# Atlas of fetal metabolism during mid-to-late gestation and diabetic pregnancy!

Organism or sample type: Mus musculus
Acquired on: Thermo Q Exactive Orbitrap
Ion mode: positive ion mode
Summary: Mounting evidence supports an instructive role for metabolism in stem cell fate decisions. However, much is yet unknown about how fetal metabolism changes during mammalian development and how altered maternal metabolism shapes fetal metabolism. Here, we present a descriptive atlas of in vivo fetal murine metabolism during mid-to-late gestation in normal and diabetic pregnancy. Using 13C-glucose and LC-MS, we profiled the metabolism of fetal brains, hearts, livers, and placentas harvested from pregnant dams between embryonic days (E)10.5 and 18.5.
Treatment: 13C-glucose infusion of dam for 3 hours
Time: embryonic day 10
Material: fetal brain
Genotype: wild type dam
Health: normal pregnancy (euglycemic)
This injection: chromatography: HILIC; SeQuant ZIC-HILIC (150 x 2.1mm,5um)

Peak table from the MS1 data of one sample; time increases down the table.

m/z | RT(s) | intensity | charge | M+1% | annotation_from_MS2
532.354 | 82 | 1.9e6 | - | - |
590.359 | 82 | 1.2e6 | - | - |
504.323 | 85 | 5.4e7 | 1 | 31 |
654.331 | 85 | 1.8e7 | 1 | 37 |
904.589 | 85 | 1.7e6 | 1 | 41 |
351.243 | 85 | 1.6e6 | 3 | 60 |
389.253 | 85 | 1.5e6 | 3 | 66 |
487.296 | 85 | 1.3e6 | 1 | 32 |
637.303 | 85 | 1.1e6 | 1 | 42 |
72.703 | 85 | 1.1e6 | - | - |
801.551 | 85 | 7.2e5 | 1 | 61 |
292.192 | 85 | 5.5e5 | - | - |
362.986 | 85 | 5.5e5 | - | - |
836.543 | 85 | 5.3e5 | - | - |
363.237 | 85 | 5.0e5 | - | - |
70.926 | 85 | 4.8e5 | - | - |
672.341 | 85 | 4.1e5 | - | - |
72.814 | 85 | 3.6e5 | - | - |
812.543 | 85 | 3.4e5 | - | - |
876.558 | 85 | 3.4e5 | - | - |
445.970 | 85 | 3.3e5 | - | - |
359.482 | 85 | 2.6e5 | - | - |
638.336 | 88 | 8.5e6 | 1 | 38 |
806.568 | 88 | 2.9e6 | 1 | 60 |
376.341 | 88 | 2.3e6 | 1 | 28 |
902.579 | 88 | 2.1e6 | 1 | 57 |
294.861 | 88 | 1.8e6 | 3 | 52 |
256.850 | 88 | 1.7e6 | 3 | 51 |
441.788 | 88 | 1.3e6 | 2 | 52 |
452.073 | 88 | 1.2e6 | 1 | 29 |
742.635 | 88 | 1.1e6 | 1 | 50 |
621.309 | 88 | 1.1e6 | 1 | 31 |
830.569 | 88 | 9.8e5 | 1 | 49 |
834.599 | 88 | 9.7e5 | 1 | 83 |
836.614 | 88 | 8.9e5 | 1 | 60 |
680.479 | 88 | 8.6e5 | 1 | 55 |
766.536 | 88 | 8.6e5 | 1 | 55 |
526.360 | 88 | 7.4e5 | 2 | 58 |
527.336 | 88 | 6.3e5 | - | - |
84.509 | 88 | 5.8e5 | - | - |
317.195 | 88 | 5.8e5 | - | - |
748.526 | 88 | 4.9e5 | - | - |
544.363 | 88 | 4.4e5 | - | - |
742.536 | 88 | 4.2e5 | - | - |
750.540 | 88 | 3.9e5 | - | - |
792.551 | 88 | 3.4e5 | - | - |
84.396 | 88 | 3.1e5 | - | - |
628.194 | 88 | 2.8e5 | - | - |
502.315 | 91 | 2.0e7 | 1 | 31 |
758.568 | 91 | 1.2e7 | 1 | 45 |
782.568 | 91 | 7.4e6 | 1 | 44 |
784.583 | 91 | 5.7e6 | 1 | 45 |
768.568 | 91 | 4.4e6 | 1 | 56 |
786.599 | 91 | 4.2e6 | 1 | 49 | PC 36:2, C44H84NO8P [M+H]+
808.583 | 91 | 3.6e6 | 1 | 47 |
338.341 | 91 | 3.5e6 | 1 | 21 |
810.599 | 91 | 3.1e6 | 1 | 43 |
756.552 | 91 | 3.1e6 | 1 | 40 |
730.537 | 91 | 2.8e6 | 1 | 47 |
485.289 | 91 | 2.6e6 | 1 | 29 |
918.575 | 91 | 2.6e6 | 1 | 67 |
384.771 | 91 | 2.1e6 | 2 | 58 |
300.199 | 91 | 1.9e6 | 2 | 46 |
452.295 | 91 | 1.8e6 | - | - |
435.294 | 91 | 1.7e6 | 1 | 29 |
704.521 | 91 | 1.3e6 | 1 | 51 |
780.552 | 91 | 1.3e6 | 1 | 67 |
359.315 | 91 | 8.9e5 | - | - |
832.582 | 91 | 8.9e5 | 1 | 66 |
452.363 | 91 | 7.9e5 | - | - |
764.520 | 91 | 6.6e5 | 1 | 50 |
155.069 | 91 | 6.5e5 | - | - |
84.285 | 91 | 6.3e5 | - | - |
754.537 | 91 | 6.1e5 | 1 | 46 |
81.394 | 91 | 6.0e5 | - | - |
599.389 | 91 | 5.6e5 | - | - |
394.352 | 91 | 5.2e5 | - | - |
739.580 | 91 | 4.7e5 | - | - |
752.558 | 91 | 4.7e5 | - | - |
452.259 | 91 | 4.6e5 | - | - |
467.278 | 91 | 4.4e5 | - | - |
583.377 | 91 | 4.3e5 | 2 | 76 |
391.283 | 91 | 4.2e5 | - | - |
101.095 | 91 | 3.9e5 | - | - |
434.780 | 91 | 3.9e5 | - | - |
380.336 | 91 | 3.8e5 | - | - |
728.522 | 91 | 3.7e5 | - | - |
86.951 | 91 | 3.4e5 | - | - |
804.552 | 91 | 3.2e5 | - | - |
468.389 | 91 | 3.0e5 | - | - |
453.427 | 91 | 3.0e5 | - | - |
540.425 | 91 | 2.9e5 | - | - |
766.602 | 91 | 2.9e5 | 1 | 71 |
415.341 | 91 | 2.8e5 | - | - |
87.175 | 91 | 2.7e5 | - | - |
81.505 | 91 | 2.7e5 | - | - |
452.321 | 94 | 3.7e8 | 1 | 25 |
760.583 | 94 | 1.3e7 | 1 | 48 | PC 34:1, C42H82NO8P [M+H]+
732.552 | 94 | 1.2e7 | 1 | 45 |
734.567 | 94 | 6.0e6 | 1 | 45 |
706.537 | 94 | 3.5e6 | 1 | 43 | PC 30:0, C38H76NO8P [M+H]+
619.613 | 94 | 2.9e6 | 1 | 46 |
310.310 | 94 | 2.7e6 | 1 | 23 |
450.378 | 94 | 1.9e6 | 1 | 23 |
466.175 | 94 | 1.7e6 | 1 | 23 |
282.157 | 94 | 1.6e6 | - | - |
390.321 | 94 | 1.6e6 | 1 | 30 |
452.580 | 94 | 1.6e6 | 1 | 27 |
563.912 | 94 | 8.5e5 | - | - |
113.079 | 94 | 7.3e5 | - | - |
740.521 | 94 | 7.2e5 | 1 | 49 |
746.604 | 94 | 6.9e5 | 1 | 56 |
282.313 | 94 | 6.9e5 | - | - |
445.635 | 94 | 5.5e5 | - | - |
766.560 | 94 | 5.5e5 | - | - |
379.247 | 94 | 5.5e5 | - | - |
419.315 | 94 | 4.9e5 | - | - |
280.390 | 94 | 4.9e5 | - | - |
790.536 | 94 | 4.7e5 | 1 | 59 |
916.560 | 94 | 4.4e5 | - | - |
480.352 | 94 | 4.0e5 | - | - |
111.043 | 94 | 3.8e5 | - | - |
589.566 | 94 | 3.6e5 | - | - |
84.620 | 94 | 3.2e5 | - | - |
89.059 | 94 | 3.1e5 | - | - |
747.573 | 94 | 2.9e5 | - | - |
81.618 | 94 | 2.9e5 | - | - |
718.537 | 94 | 2.8e5 | - | - |
408.367 | 94 | 2.6e5 | - | - |
563.550 | 96 | 2.2e8 | 1 | 39 |
284.294 | 96 | 1.3e7 | 1 | 20 |
559.519 | 96 | 3.8e6 | 1 | 42 |
282.295 | 96 | 2.7e6 | 1 | 19 |
591.581 | 96 | 2.5e6 | 1 | 39 |
452.571 | 96 | 1.7e6 | 1 | 22 |
452.064 | 96 | 1.6e6 | 1 | 22 |
282.299 | 96 | 1.0e6 | - | - |
593.597 | 96 | 1.0e6 | 1 | 46 |
468.191 | 96 | 1.0e6 | - | - |
452.213 | 96 | 9.8e5 | 1 | 30 |
299.257 | 96 | 7.9e5 | - | - |
336.310 | 96 | 7.1e5 | - | - |
714.605 | 96 | 7.0e5 | 1 | 51 |
348.310 | 96 | 6.9e5 | - | - |
282.253 | 96 | 6.6e5 | - | - |
280.277 | 96 | 6.1e5 | - | - |
724.526 | 96 | 6.0e5 | 1 | 52 |
451.164 | 96 | 5.9e5 | - | - |
282.247 | 96 | 5.8e5 | - | - |
408.295 | 96 | 5.7e5 | - | - |
744.553 | 96 | 5.1e5 | - | - |
668.463 | 96 | 4.9e5 | - | - |
140.886 | 96 | 4.7e5 | - | - |
288.253 | 96 | 4.3e5 | - | - |
322.222 | 96 | 4.3e5 | - | - |
271.226 | 96 | 4.2e5 | - | - |
740.584 | 96 | 3.8e5 | - | - |
331.284 | 96 | 3.7e5 | - | - |
212.201 | 96 | 3.6e5 | - | - |
453.063 | 96 | 3.6e5 | - | - |
364.341 | 96 | 3.5e5 | - | - |
286.237 | 96 | 3.4e5 | - | - |
350.326 | 96 | 3.4e5 | - | - |
438.379 | 96 | 3.1e5 | - | - |
269.211 | 96 | 3.1e5 | - | - |
337.200 | 96 | 3.0e5 | - | - |
482.405 | 96 | 3.0e5 | - | - |
392.336 | 96 | 2.9e5 | - | - |
384.581 | 96 | 2.7e5 | - | - |
226.216 | 96 | 2.6e5 | - | - |
282.278 | 99 | 4.7e8 | 1 | 20 |
280.263 | 99 | 1.3e8 | 1 | 20 |
561.535 | 99 | 4.7e7 | 1 | 39 |
537.535 | 99 | 2.7e7 | 1 | 38 | C34H69N2O2+
299.305 | 99 | 2.6e7 | 1 | 20 | C18H39N2O+
404.206 | 99 | 2.5e7 | 1 | 25 | C22H30NO6+
297.289 | 99 | 1.6e7 | 1 | 18 |
298.274 | 99 | 6.2e6 | 1 | 19 |
278.248 | 99 | 5.8e6 | 1 | 20 |
263.237 | 99 | 3.6e6 | 1 | 23 | C18H31O+
535.519 | 99 | 2.7e6 | 1 | 37 |
387.192 | 99 | 1.8e6 | 1 | 18 |
330.336 | 99 | 8.9e5 | - | - |
703.574 | 99 | 8.8e5 | 1 | 43 |
247.242 | 99 | 8.6e5 | - | - |
563.514 | 99 | 8.3e5 | - | - |
70.569 | 99 | 8.3e5 | - | - |
245.226 | 99 | 7.9e5 | - | - |
485.358 | 99 | 7.2e5 | 1 | 29 |
293.190 | 99 | 6.7e5 | 2 | 43 |
563.400 | 99 | 6.3e5 | - | - |
362.758 | 99 | 5.9e5 | - | - |
563.491 | 99 | 5.5e5 | - | - |
540.553 | 99 | 5.3e5 | - | - |
312.325 | 99 | 5.3e5 | - | - |
292.226 | 99 | 5.2e5 | - | - |
422.347 | 99 | 5.0e5 | - | - |
279.159 | 99 | 4.9e5 | - | - |
373.294 | 99 | 4.6e5 | - | - |
678.506 | 99 | 4.5e5 | - | - |
